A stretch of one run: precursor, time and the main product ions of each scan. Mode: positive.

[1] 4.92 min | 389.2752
|M/Z|INTENSITY [%]|
|---:|---:|
|81.071|27|
|93.071|32|
|95.087|36|
|105.070|39|
|107.087|46|
|119.086|45|
|131.087|39|
|133.103|59|
|135.119|29|
|143.088|37|
|145.103|66|
|147.119|29|
|157.103|40|
|159.119|57|
|175.113|25|
|183.119|33|
|185.135|37|
|199.149|35|
|209.133|36|
|211.149|29|
|225.165|25|
|227.145|44|
|229.159|27|
|259.170|29|
|317.228|27|
|335.239|54|
|353.249|100|
|371.259|45|

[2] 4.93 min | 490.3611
|M/Z|INTENSITY [%]|
|---:|---:|
|80.949|16|
|121.067|11|
|161.134|16|
|163.111|11|
|165.091|12|
|255.216|22|
|273.222|83|
|274.228|19|
|383.297|47|
|384.298|26|
|394.312|11|
|411.226|11|
|412.323|35|
|413.318|26|
|429.237|24|
|430.333|100|
|431.337|20|
|445.226|54|
|447.245|50|
|448.247|12|
|451.237|17|
|463.243|26|
|464.236|19|
|465.249|26|
|466.253|15|
|472.340|15|
|481.248|45|
|482.251|22|

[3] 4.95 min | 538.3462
|M/Z|INTENSITY [%]|
|---:|---:|
|84.044|8|
|105.072|15|
|107.085|12|
|130.050|24|
|147.117|10|
|148.062|71|
|149.062|10|
|157.098|9|
|169.103|10|
|187.151|9|
|191.144|10|
|199.148|25|
|209.136|18|
|210.137|9|
|213.165|21|
|227.146|19|
|227.187|9|
|229.164|11|
|230.108|8|
|241.198|8|
|295.204|11|
|295.243|9|
|319.244|32|
|320.248|15|
|337.256|98|
|338.255|25|
|484.308|100|
|485.308|42|

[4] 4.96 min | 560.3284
|M/Z|INTENSITY [%]|
|---:|---:|
|124.085|28|
|142.940|67|
|164.071|40|
|166.090|29|
|277.163|28|
|413.264|100|
|424.255|29|
|450.113|33|
|515.218|27|
|542.316|80|
|557.951|29|

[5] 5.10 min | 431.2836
|M/Z|INTENSITY [%]|
|---:|---:|
|145.102|38|
|199.075|30|
|200.157|30|
|248.069|28|
|355.258|65|
|393.209|72|
|411.219|100|
|429.232|100|

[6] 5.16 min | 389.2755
|M/Z|INTENSITY [%]|
|---:|---:|
|93.071|30|
|95.087|46|
|105.071|47|
|107.087|31|
|119.087|40|
|131.086|32|
|133.102|48|
|143.087|53|
|145.102|62|
|157.102|51|
|159.118|46|
|169.102|34|
|171.118|32|
|175.112|35|
|183.118|52|
|197.134|56|
|199.149|48|
|209.134|39|
|211.148|38|
|225.165|34|
|227.144|45|
|235.149|37|
|243.139|32|
|245.155|30|
|317.227|49|
|335.238|92|
|353.249|100|
|354.252|31|

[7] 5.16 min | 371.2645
|M/Z|INTENSITY [%]|
|---:|---:|
|93.071|30|
|95.086|25|
|105.071|67|
|107.085|24|
|109.103|27|
|119.086|29|
|131.085|40|
|133.102|43|
|143.087|55|
|147.117|30|
|155.086|32|
|157.102|54|
|159.118|57|
|163.112|24|
|169.103|37|
|171.117|31|
|175.114|28|
|183.120|28|
|197.134|54|
|199.150|35|
|209.132|24|
|211.148|41|
|223.148|31|
|237.166|25|
|259.171|25|
|311.201|27|
|335.238|51|
|353.247|100|

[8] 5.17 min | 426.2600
|M/Z|INTENSITY [%]|
|---:|---:|
|213.163|4|
|245.155|11|
|253.160|5|
|271.171|8|
|285.187|6|
|317.225|12|
|335.238|41|
|336.240|14|
|353.248|100|
|354.250|28|
|355.260|5|
|371.260|42|
|372.262|12|
|389.269|15|
|399.236|5|
|399.740|11|
|408.243|11|
|408.743|7|
|409.205|9|
|417.249|7|

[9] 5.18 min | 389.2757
|M/Z|INTENSITY [%]|
|---:|---:|
|93.070|33|
|95.086|35|
|105.071|46|
|107.087|34|
|119.087|43|
|131.086|35|
|133.103|47|
|143.087|47|
|145.102|62|
|147.118|31|
|157.103|54|
|159.118|51|
|169.103|30|
|171.118|35|
|175.113|29|
|183.118|44|
|185.133|40|
|197.134|56|
|199.150|33|
|209.134|52|
|211.150|34|
|225.164|37|
|227.145|41|
|235.149|37|
|243.139|31|
|317.227|44|
|335.239|88|
|353.248|100|

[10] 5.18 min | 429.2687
|M/Z|INTENSITY [%]|
|---:|---:|
|121.103|10|
|147.117|8|
|159.119|16|
|163.116|12|
|169.103|9|
|175.115|17|
|193.130|10|
|197.129|10|
|199.146|13|
|213.164|10|
|233.107|9|
|243.174|12|
|277.197|10|
|309.223|8|
|325.256|15|
|326.266|12|
|335.237|18|
|336.238|9|
|353.248|73|
|354.253|28|
|355.252|10|
|371.260|17|
|372.264|9|
|409.204|48|
|410.207|21|
|411.221|9|
|415.226|9|
|427.216|100|

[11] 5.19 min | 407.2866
|M/Z|INTENSITY [%]|
|---:|---:|
|105.071|17|
|133.102|18|
|143.087|16|
|145.102|30|
|147.117|21|
|157.102|19|
|159.117|33|
|171.117|22|
|183.118|15|
|185.132|18|
|197.133|40|
|199.149|34|
|211.150|15|
|213.165|56|
|214.170|16|
|225.166|19|
|227.144|14|
|231.174|16|
|243.139|84|
|245.153|16|
|271.170|18|
|285.186|24|
|307.243|85|
|308.245|15|
|317.227|17|
|335.238|47|
|353.248|100|
|354.253|31|

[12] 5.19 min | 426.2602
|M/Z|INTENSITY [%]|
|---:|---:|
|81.070|5|
|193.125|7|
|194.127|4|
|209.125|5|
|227.147|6|
|235.142|5|
|243.140|5|
|245.154|9|
|253.160|10|
|271.167|15|
|281.193|4|
|307.241|8|
|317.227|9|
|335.239|27|
|336.246|6|
|353.248|100|
|354.252|37|
|371.259|46|
|372.261|13|
|389.271|9|
|399.238|12|
|399.743|8|
|408.250|6|
|408.743|11|
|409.203|5|
|413.055|4|
|417.249|4|
|417.750|5|

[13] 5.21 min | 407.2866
|M/Z|INTENSITY [%]|
|---:|---:|
|105.070|35|
|107.087|28|
|119.088|30|
|131.087|29|
|133.102|22|
|143.087|23|
|145.102|47|
|147.118|31|
|157.103|30|
|159.117|28|
|171.117|25|
|183.118|21|
|185.133|39|
|197.133|75|
|199.149|59|
|209.133|22|
|211.148|27|
|213.164|61|
|225.165|32|
|243.139|98|
|244.143|26|
|245.153|19|
|307.243|91|
|308.244|24|
|335.238|38|
|353.247|100|
|354.251|31|
|371.256|22|

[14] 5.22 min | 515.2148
|M/Z|INTENSITY [%]|
|---:|---:|
|142.940|90|
|145.101|5|
|158.105|5|
|160.125|5|
|162.110|4|
|173.136|6|
|246.983|4|
|311.099|4|
|327.169|4|
|339.272|5|
|395.201|4|
|395.256|100|
|396.257|29|
|397.263|6|
|417.229|6|
|435.250|7|
|451.239|6|

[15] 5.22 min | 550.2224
|M/Z|INTENSITY [%]|
|---:|---:|
|136.922|6|
|291.074|5|
|329.089|5|
|355.260|5|
|411.226|38|
|412.224|15|
|413.236|11|
|428.225|6|
|429.234|39|
|430.238|20|
|431.251|12|
|447.240|97|
|448.248|30|
|449.250|5|
|465.260|7|
|493.187|12|
|497.334|6|
|498.331|7|
|509.142|6|
|509.184|33|
|510.197|6|
|511.188|8|
|527.197|100|
|528.204|33|
|529.198|12|
|545.211|44|
|546.210|7|
|547.217|5|

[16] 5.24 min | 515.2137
|M/Z|INTENSITY [%]|
|---:|---:|
|99.990|5|
|142.940|100|
|395.256|25|
|396.265|7|

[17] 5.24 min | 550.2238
|M/Z|INTENSITY [%]|
|---:|---:|
|107.085|8|
|135.118|8|
|393.207|8|
|395.229|59|
|396.232|8|
|411.218|13|
|412.232|11|
|413.237|97|
|414.239|29|
|429.230|24|
|430.228|7|
|431.247|92|
|432.245|10|
|447.244|35|
|448.246|27|
|449.260|27|
|493.191|65|
|494.195|12|
|509.188|13|
|511.205|100|
|512.206|35|
|527.199|62|
|528.202|11|
|529.213|60|
|530.215|14|
|545.216|15|
|547.224|21|
|548.229|9|

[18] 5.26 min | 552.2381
|M/Z|INTENSITY [%]|
|---:|---:|
|107.087|8|
|190.957|7|
|215.182|7|
|393.210|6|
|395.227|54|
|396.234|17|
|413.237|100|
|414.239|39|
|415.245|7|
|430.233|6|
|431.248|57|
|432.253|10|
|433.267|8|
|447.241|24|
|448.248|8|
|449.257|30|
|450.258|9|
|493.195|73|
|494.192|26|
|495.191|10|
|509.185|13|
|511.205|67|
|512.207|25|
|527.197|14|
|529.216|65|
|530.217|20|
|531.211|7|
|547.219|13|

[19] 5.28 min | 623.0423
|M/Z|INTENSITY [%]|
|---:|---:|
|125.993|4|
|289.943|7|
|331.954|10|
|351.961|6|
|353.959|5|
|393.973|20|
|413.980|11|
|415.973|13|
|455.988|18|
|457.989|6|
|475.996|17|
|477.990|34|
|478.989|5|
|540.007|100|
|541.009|11|
|558.018|28|

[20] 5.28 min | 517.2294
|M/Z|INTENSITY [%]|
|---:|---:|
|142.940|100|
|144.935|8|
|181.088|4|
|397.273|6|
|419.258|12|
|437.268|9|

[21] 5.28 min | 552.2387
|M/Z|INTENSITY [%]|
|---:|---:|
|107.088|5|
|133.104|6|
|147.115|6|
|251.186|5|
|299.130|4|
|303.131|6|
|395.227|51|
|396.228|16|
|411.214|5|
|413.239|100|
|414.240|29|
|431.247|58|
|432.253|6|
|447.250|8|
|449.259|24|
|450.263|8|
|493.191|60|
|494.194|18|
|495.189|6|
|511.202|73|
|512.206|22|
|513.204|11|
|527.192|7|
|529.214|83|
|530.214|15|
|531.220|8|
|547.226|9|
|548.223|6|

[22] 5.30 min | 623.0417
|M/Z|INTENSITY [%]|
|---:|---:|
|331.953|11|
|351.962|8|
|393.971|14|
|413.977|11|
|415.973|15|
|455.987|17|
|457.985|7|
|475.994|18|
|477.991|32|
|478.985|4|
|540.006|100|
|541.009|11|
|558.017|29|

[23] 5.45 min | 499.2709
|M/Z|INTENSITY [%]|
|---:|---:|
|355.267|12|
|445.237|10|
|451.235|11|
|453.259|100|
|454.262|34|
|455.267|5|
|469.252|5|
|471.269|7|

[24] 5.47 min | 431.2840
|M/Z|INTENSITY [%]|
|---:|---:|
|109.102|6|
|131.087|6|
|133.104|5|
|145.103|16|
|147.118|7|
|159.117|13|
|161.133|5|
|173.132|5|
|185.131|7|
|199.149|10|
|201.165|6|
|213.167|9|
|227.143|6|
|227.183|11|
|245.155|14|
|254.205|11|
|255.212|6|
|273.187|6|
|337.255|7|
|355.264|100|
|356.267|48|
|357.270|6|
|393.211|30|
|394.214|14|
|411.221|49|
|412.225|22|
|413.227|5|
|429.233|64|

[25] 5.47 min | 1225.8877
|M/Z|INTENSITY [%]|
|---:|---:|
|355.265|10|
|373.274|47|
|374.279|11|
|391.286|7|
|799.573|13|
|800.575|6|
|817.582|100|
|818.584|58|
|819.589|16|
|820.593|4|

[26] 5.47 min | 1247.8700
|M/Z|INTENSITY [%]|
|---:|---:|
|431.278|20|
|432.280|5|
|817.584|5|
|818.586|6|
|839.564|100|
|840.567|54|
|841.569|15|

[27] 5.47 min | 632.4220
|M/Z|INTENSITY [%]|
|---:|---:|
|355.265|100|
|356.266|31|
|373.274|48|
|374.279|14|
|428.270|5|
|431.280|7|
|437.274|7|
|447.244|5|
|465.253|12|
|466.260|4|

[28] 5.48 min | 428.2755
|M/Z|INTENSITY [%]|
|---:|---:|
|245.156|5|
|337.253|5|
|355.264|100|
|356.268|32|
|373.274|10|

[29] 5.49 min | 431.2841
|M/Z|INTENSITY [%]|
|---:|---:|
|95.087|6|
|105.072|6|
|107.087|5|
|119.085|10|
|135.117|7|
|145.103|10|
|147.118|17|
|159.118|10|
|161.134|6|
|171.117|7|
|173.135|5|
|185.131|5|
|199.149|10|
|213.164|12|
|227.145|6|
|227.183|5|
|239.182|5|
|245.154|9|
|254.205|6|
|255.211|6|
|355.265|100|
|356.268|37|
|357.271|9|
|393.212|32|
|394.215|11|
|411.222|57|
|412.224|21|
|429.232|61|

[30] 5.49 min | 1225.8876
|M/Z|INTENSITY [%]|
|---:|---:|
|355.266|11|
|373.275|41|
|374.278|10|
|391.283|7|
|799.571|11|
|800.572|6|
|817.582|100|
|818.586|50|
|819.587|12|

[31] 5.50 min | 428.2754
|M/Z|INTENSITY [%]|
|---:|---:|
|355.264|100|
|356.268|28|
|373.276|8|

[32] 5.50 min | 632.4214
|M/Z|INTENSITY [%]|
|---:|---:|
|337.251|6|
|355.264|100|
|356.268|18|
|357.270|6|
|373.275|41|
|374.276|19|
|410.260|5|
|419.262|6|
|419.765|4|
|428.270|6|
|431.278|12|
|437.772|7|
|447.251|5|
|465.254|14|
|466.255|5|

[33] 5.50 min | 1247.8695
|M/Z|INTENSITY [%]|
|---:|---:|
|373.278|7|
|431.279|38|
|432.282|7|
|818.588|10|
|839.561|100|
|840.571|48|
|841.570|16|

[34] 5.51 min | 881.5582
|M/Z|INTENSITY [%]|
|---:|---:|
|142.941|6|
|165.132|4|
|189.162|4|
|337.249|4|
|339.268|7|
|355.264|82|
|356.269|17|
|357.279|74|
|358.286|15|
|359.285|4|
|373.275|100|
|374.280|34|
|375.288|4|
|376.307|4|
|391.290|16|
|475.339|6|
|783.575|5|
|801.603|5|

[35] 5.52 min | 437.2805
|M/Z|INTENSITY [%]|
|---:|---:|
|131.084|8|
|189.165|9|
|213.162|10|
|329.167|5|
|356.268|9|
|363.088|5|
|381.319|11|
|397.271|100|
|398.275|18|
|399.228|6|

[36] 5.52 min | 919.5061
|M/Z|INTENSITY [%]|
|---:|---:|
|296.255|4|
|357.284|5|
|465.252|5|
|517.223|8|
|529.208|4|
|545.208|100|
|546.211|32|
|547.212|8|
|563.224|8|
|564.216|5|
|810.079|4|
|877.506|4|

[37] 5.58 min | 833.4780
|M/Z|INTENSITY [%]|
|---:|---:|
|802.346|100|

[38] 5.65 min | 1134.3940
|M/Z|INTENSITY [%]|
|---:|---:|
|216.926|6|
|513.358|100|
|514.360|40|
|515.354|17|
|644.011|71|
|645.011|10|
|646.018|8|
|980.929|6|

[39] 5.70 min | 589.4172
|M/Z|INTENSITY [%]|
|---:|---:|
|109.102|5|
|119.086|6|
|124.076|4|
|135.118|5|
|142.942|5|
|147.114|5|
|164.079|7|
|180.103|100|
|189.165|6|
|203.179|5|
|219.174|6|
|221.102|4|
|253.195|5|
|273.225|4|
|303.170|65|
|304.174|6|
|343.161|8|
|344.173|7|
|366.904|4|
|421.345|18|
|422.355|5|
|423.353|5|
|439.358|6|
|440.354|9|
|468.250|13|
|553.258|4|
|569.188|4|
|587.341|4|

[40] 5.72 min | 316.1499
|M/Z|INTENSITY [%]|
|---:|---:|
|124.078|14|
|138.091|7|
|145.050|5|
|178.058|5|
|180.103|100|
|181.108|16|
|204.034|17|
|222.046|28|
|240.055|19|
|242.072|6|
|258.070|6|
|303.171|7|
|314.337|6|

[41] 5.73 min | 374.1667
|M/Z|INTENSITY [%]|
|---:|---:|
|145.103|5|
|215.102|4|
|222.058|12|
|240.068|24|
|247.935|4|
|250.049|12|
|257.071|4|
|268.063|100|
|268.100|5|
|269.066|25|
|270.070|5|
|285.065|5|
|296.093|41|
|300.086|10|
|301.085|4|
|303.075|25|
|318.099|53|
|319.105|5|
|331.100|5|
|332.110|7|
|346.130|32|

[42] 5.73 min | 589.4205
|M/Z|INTENSITY [%]|
|---:|---:|
|124.076|9|
|180.103|100|
|181.103|5|
|303.172|68|
|304.176|5|
|343.165|16|
|344.173|6|
|468.252|15|

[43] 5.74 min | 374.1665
|M/Z|INTENSITY [%]|
|---:|---:|
|222.056|19|
|240.067|20|
|241.074|4|
|250.053|11|
|251.051|4|
|259.088|4|
|268.027|4|
|268.061|100|
|269.066|9|
|296.093|42|
|297.096|12|
|300.091|17|
|303.076|12|
|318.096|39|
|319.098|12|
|328.122|5|
|331.103|7|
|346.129|31|
|347.136|9|

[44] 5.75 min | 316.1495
|M/Z|INTENSITY [%]|
|---:|---:|
|84.959|8|
|109.104|7|
|120.079|6|
|124.077|30|
|138.093|8|
|149.057|6|
|166.088|14|
|180.102|100|
|181.106|20|
|192.038|7|
|204.033|27|
|214.916|8|
|222.046|23|
|224.063|12|
|225.243|5|
|240.057|38|
|258.067|12|
|303.178|8|

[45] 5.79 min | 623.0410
|M/Z|INTENSITY [%]|
|---:|---:|
|331.958|7|
|351.961|8|
|393.971|14|
|413.979|10|
|415.975|8|
|455.991|14|
|457.984|5|
|475.995|17|
|477.989|32|
|540.006|100|
|541.013|9|
|558.017|28|

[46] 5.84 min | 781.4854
|M/Z|INTENSITY [%]|
|---:|---:|
|97.028|10|
|115.040|100|
|133.103|11|
|157.086|15|
|173.135|7|
|175.062|85|
|176.064|17|
|203.181|9|
|205.164|12|
|207.179|17|
|229.071|11|
|255.215|9|
|263.209|7|
|283.240|8|
|307.097|9|
|373.275|8|
|381.315|9|
|391.285|12|
|399.328|9|
|409.348|7|
|421.344|30|
|422.363|7|
|439.360|93|
|440.361|19|
|441.366|11|
|457.366|50|
|458.367|17|
|571.418|7|

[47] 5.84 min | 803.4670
|M/Z|INTENSITY [%]|
|---:|---:|
|90.979|2|
|415.286|3|
|460.865|2|
|644.018|3|
|803.456|100|

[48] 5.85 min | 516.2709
|M/Z|INTENSITY [%]|
|---:|---:|
|136.920|7|
|250.255|7|
|262.258|9|
|299.156|5|
|302.895|4|
|374.901|4|
|378.859|5|
|395.223|18|
|413.237|63|
|414.242|10|
|422.978|5|
|431.249|100|
|432.251|16|
|433.251|6|
|434.212|4|
|447.236|10|
|448.248|6|
|449.260|49|
|450.185|4|
|450.258|14|
|465.255|19|
|466.266|7|
|467.272|13|
|495.260|8|

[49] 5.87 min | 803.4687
|M/Z|INTENSITY [%]|
|---:|---:|
|413.270|21|
|415.284|100|
|416.286|22|
|622.036|8|
|726.064|7|

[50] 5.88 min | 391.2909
|M/Z|INTENSITY [%]|
|---:|---:|
|81.071|27|
|93.071|40|
|95.086|29|
|105.071|56|
|107.086|58|
|109.102|53|
|119.088|47|
|121.103|47|
|131.087|43|
|133.102|60|
|143.086|31|
|145.103|56|
|147.118|82|
|157.104|33|
|159.118|81|
|161.133|48|
|173.133|58|
|185.135|26|
|187.149|30|
|199.149|62|
|209.134|24|
|213.165|35|
|227.144|36|
|247.171|25|
|319.243|46|
|337.252|85|
|355.264|100|
|356.268|26|

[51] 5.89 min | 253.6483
|M/Z|INTENSITY [%]|
|---:|---:|
|79.058|5|
|84.961|7|
|93.070|10|
|105.072|11|
|112.991|10|
|119.086|5|
|129.058|6|
|131.004|6|
|150.084|6|
|159.124|11|
|178.104|8|
|187.110|14|
|195.105|10|
|196.115|17|
|196.210|5|
|197.109|11|
|206.116|31|
|207.118|5|
|215.122|70|
|224.125|100|
|233.127|7|

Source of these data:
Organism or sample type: Homo sapiens
Acquired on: maXis
Study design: Untargeted metabolomics of human fecal samples from people with inflammatory bowel disease (Crohn's disease, ulcerative colitis) and healthy people, to relate metabolite profiles to disease group and severity. Runs include extraction blanks, no-injection blanks and standard mixes.
Preparation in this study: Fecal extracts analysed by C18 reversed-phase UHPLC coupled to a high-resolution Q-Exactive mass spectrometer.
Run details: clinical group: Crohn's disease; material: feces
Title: IBD Severity Part 2 Human Samples
Keywords: Human, IBD, Fecal, Serum
Accession: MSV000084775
